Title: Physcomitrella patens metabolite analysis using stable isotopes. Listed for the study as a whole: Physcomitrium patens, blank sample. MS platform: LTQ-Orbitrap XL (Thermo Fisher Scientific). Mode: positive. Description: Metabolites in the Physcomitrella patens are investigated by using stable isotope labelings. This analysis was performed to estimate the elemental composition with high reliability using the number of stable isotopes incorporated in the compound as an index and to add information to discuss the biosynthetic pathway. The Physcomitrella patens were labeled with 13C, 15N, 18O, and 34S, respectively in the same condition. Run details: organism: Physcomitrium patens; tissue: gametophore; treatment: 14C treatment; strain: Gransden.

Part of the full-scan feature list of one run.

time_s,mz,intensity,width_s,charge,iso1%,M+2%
2284,607.436,6.1e5,15,-,-,-
2286,609.443,4.2e5,15,1,42,28
2289,485.288,2.3e5,35,1,26,-
2291,304.300,1.5e5,8,1,19,-
2315,854.272,1.8e5,22,2,113,-
2317,682.400,2.4e5,10,-,-,-
2317,683.404,2.1e5,10,-,-,-
2317,681.397,2.1e5,12,-,-,-
2317,680.394,1.6e5,10,-,-,-
2317,684.407,1.5e5,10,1,63,48
2325,346.332,4.9e5,11,1,18,-
2336,584.423,3.7e5,37,1,44,-
2336,327.283,2.2e5,11,-,-,-
2336,567.420,2.0e5,152,1,45,11
2341,358.332,2.0e5,11,1,22,-
2346,603.423,2.2e5,35,-,-,-
2346,602.420,2.2e5,40,-,-,-
2346,604.426,1.7e5,35,-,-,-
2346,600.413,1.6e5,35,-,-,-
2349,601.417,2.0e5,32,-,-,-
2368,473.302,3.8e5,12,-,-,-
2368,472.299,3.2e5,12,-,-,-
2368,474.305,3.2e5,12,-,-,-
2368,503.296,2.2e5,15,-,-,-
2368,504.300,2.2e5,15,-,-,-
2368,475.309,2.2e5,12,-,-,-
2368,502.293,1.9e5,10,-,-,-
2368,505.303,1.7e5,15,-,-,-
2368,471.295,1.6e5,12,-,-,-
2370,508.339,1.7e5,12,-,-,-
2370,509.343,1.6e5,12,-,-,-
2370,507.336,1.5e5,12,-,-,-
2385,523.350,9.3e5,11,-,-,-
2385,520.340,6.9e5,11,-,-,-
2385,524.353,6.5e5,11,-,-,-
2385,525.357,3.7e5,11,1,52,-
2385,583.415,2.3e5,33,-,-,-
2385,257.190,1.9e5,14,-,-,-
2385,258.193,1.8e5,16,-,-,-
2389,276.204,4.4e5,14,-,-,-
2389,275.201,4.2e5,14,-,-,-
2389,277.207,3.5e5,14,-,-,-
2389,278.211,2.1e5,14,-,-,-
2391,545.344,6.2e5,11,-,-,-
2391,546.347,6.2e5,11,-,-,-
2391,547.350,5.1e5,11,-,-,-
2391,544.340,4.9e5,11,-,-,-
2391,548.354,3.5e5,11,-,-,-
2391,549.357,2.1e5,11,1,56,-
2399,503.297,2.8e5,12,-,-,-
2399,504.300,2.5e5,12,-,-,-
2399,502.293,2.2e5,12,-,-,-
2399,505.303,2.1e5,12,-,-,-
2399,506.307,1.6e5,12,-,-,-
2409,322.223,4.0e5,12,1,15,-
2409,305.196,2.4e5,12,1,15,-
2409,658.400,2.3e5,15,-,-,-
2409,657.397,2.2e5,15,-,-,-
2409,659.404,1.9e5,12,1,66,42
2409,656.394,1.8e5,15,-,-,-
2409,655.390,1.6e5,12,-,-,-
2411,350.254,1.5e5,12,1,21,-
2423,546.347,6.5e5,11,-,-,-
2423,545.343,6.3e5,13,-,-,-
2423,547.350,5.5e5,13,-,-,-
2423,544.340,4.5e5,13,-,-,-
2423,548.353,3.9e5,13,-,-,-
2423,288.253,3.0e5,11,1,16,-
2423,549.357,2.5e5,13,1,56,-
2425,522.347,2.6e5,13,-,-,-
2425,521.343,2.6e5,13,-,-,-
2425,523.350,2.1e5,13,-,-,-
2425,520.340,1.9e5,13,-,-,-
2425,524.353,1.4e5,13,-,-,-
2432,387.180,1.6e5,22,1,25,-
2442,607.436,7.7e5,13,-,-,-
2442,608.439,5.0e5,13,-,-,-
2444,928.600,7.2e5,104,1,52,-
2444,609.443,6.2e5,9,1,34,28
2444,911.573,3.2e5,111,-,-,-
2444,750.524,2.7e5,116,-,-,-
2451,256.227,1.6e5,22,-,-,-
2461,749.520,5.7e5,118,-,-,-
2463,593.276,3.1e5,269,-,-,-
2463,912.577,1.5e5,114,-,-,-
2468,290.256,6.1e5,14,-,-,-
2468,291.259,5.8e5,12,-,-,-
2468,1134.701,5.7e5,52,-,-,-
2468,244.191,4.8e5,78,-,-,-
2468,292.263,3.7e5,14,-,-,-
2468,228.196,3.0e5,78,1,15,-
2468,277.262,3.0e5,12,-,-,-
2470,276.259,6.1e5,12,-,-,-
2470,1133.029,5.1e5,45,-,-,-
2470,289.253,3.5e5,14,-,-,-
2470,293.266,1.9e5,12,-,-,-
2470,278.266,1.7e5,12,-,-,-
2471,1134.032,6.3e5,49,1,84,52
2473,1134.367,6.3e5,47,1,78,45
2477,1133.364,5.2e5,54,3,112,-
2479,1135.705,4.2e5,52,1,65,27
2479,696.482,3.2e5,47,1,38,9
2481,587.467,9.5e5,119,-,-,-
2481,1132.695,4.3e5,49,-,-,-
2493,374.363,9.0e5,12,1,25,4
2493,588.471,3.9e5,116,-,-,-
2503,459.310,1.9e5,9,-,-,-
2505,455.297,9.1e5,9,-,-,-
2505,456.300,8.4e5,9,-,-,-
2505,457.304,6.2e5,9,-,-,-
2505,454.294,6.1e5,9,-,-,-
2505,458.307,3.6e5,9,-,-,-
2510,456.307,3.6e5,12,-,-,-
2510,457.311,2.6e5,7,-,-,-
2512,1133.047,1.8e5,19,-,-,-
2515,929.618,3.3e5,79,-,-,-
2517,326.383,5.1e5,12,1,26,-
2520,386.369,2.4e5,12,1,26,-
2525,587.476,1.0e6,74,-,-,-
2527,749.532,5.8e5,69,-,-,-
2529,928.614,6.4e5,79,-,-,-
2529,912.591,1.6e5,67,1,33,9
2536,593.457,5.3e5,14,-,-,-
2536,595.464,2.5e5,14,-,-,-
2536,596.467,1.6e5,16,-,-,-
2538,592.454,7.7e5,12,-,-,-
2538,501.364,7.7e5,12,1,50,27
2538,594.460,3.5e5,14,-,-,-
2545,336.243,3.8e5,13,1,17,-
2547,319.217,2.3e5,13,1,18,-
2555,540.435,4.1e5,11,1,31,5
2567,524.371,3.7e5,14,-,-,-
2567,523.368,3.5e5,14,-,-,-
2567,525.374,3.2e5,14,-,-,-
2567,522.364,2.0e5,12,-,-,-
2567,526.378,2.0e5,14,-,-,-
2572,170.099,5.1e5,14,1,14,-
2577,213.152,4.0e5,14,-,-,-
2577,214.155,3.4e5,14,-,-,-
2577,215.159,1.9e5,14,-,-,-
2594,354.290,5.3e5,12,1,17,-
2606,312.368,6.1e5,14,1,24,3
2606,301.221,1.6e5,14,-,-,-
2606,302.225,1.6e5,14,-,-,-
2611,612.389,2.1e5,14,-,-,-
2611,611.385,1.9e5,14,-,-,-
2611,613.392,1.8e5,14,-,-,-
2611,610.382,1.5e5,14,-,-,-
2611,614.395,1.4e5,12,1,57,-
2613,593.283,5.5e5,281,1,40,8
2613,288.245,2.7e5,14,-,-,-
2613,289.249,2.4e5,14,-,-,-
2613,287.242,1.9e5,14,-,-,-
2613,290.252,1.6e5,14,-,-,-
2618,501.342,1.6e5,12,-,-,-
2618,502.345,1.5e5,12,-,-,-
2625,344.236,1.9e5,14,-,-,-
2625,345.239,1.8e5,14,-,-,-
2625,343.232,1.6e5,16,-,-,-
2659,200.207,2.8e5,18,-,-,-
2673,567.428,1.9e5,119,-,-,-
2681,825.494,1.7e5,15,1,56,55
2691,392.271,2.0e5,15,-,-,-
2691,393.274,1.9e5,15,-,-,-
2691,394.278,1.8e5,15,-,-,-
2691,391.268,1.5e5,15,-,-,-
2701,226.219,1.8e5,15,1,17,-
2705,616.470,2.7e5,15,1,33,5
2708,568.463,7.4e5,12,1,36,6
2710,937.598,1.7e5,54,1,63,20
2713,613.489,8.7e5,56,1,43,9
2713,954.625,5.4e5,49,1,58,-
2713,775.543,3.4e5,56,1,53,15
2713,931.608,1.7e5,51,1,52,-
2718,327.081,4.4e5,14,1,21,-
2718,572.443,3.6e5,14,1,33,5
2727,598.396,4.4e5,18,-,-,-
2729,596.389,7.1e5,16,-,-,-
2729,597.392,6.3e5,16,-,-,-
2729,595.386,6.2e5,18,-,-,-
2729,594.382,4.9e5,18,-,-,-
2729,599.399,2.9e5,18,1,53,-
2731,528.416,6.9e5,13,1,28,4
2731,267.174,3.0e5,13,1,13,-
2738,680.482,2.9e5,38,-,-,-
2744,484.389,8.8e5,13,1,25,3
2744,467.362,1.6e5,13,1,26,-
2753,316.287,3.3e5,13,1,19,-
2756,423.334,2.4e5,11,1,24,-
2756,532.402,1.6e5,14,-,-,-
2756,695.459,1.5e5,14,-,-,-
2758,440.360,1.0e6,11,1,22,2
2767,604.437,3.4e5,14,-,-,-
2767,603.434,3.4e5,14,-,-,-
2767,605.441,3.4e5,14,-,-,-
2767,586.427,3.3e5,14,-,-,-
2767,587.430,3.2e5,14,-,-,-
2767,585.423,2.9e5,14,-,-,-
2767,583.417,2.9e5,17,-,-,-
2767,584.420,2.9e5,14,-,-,-
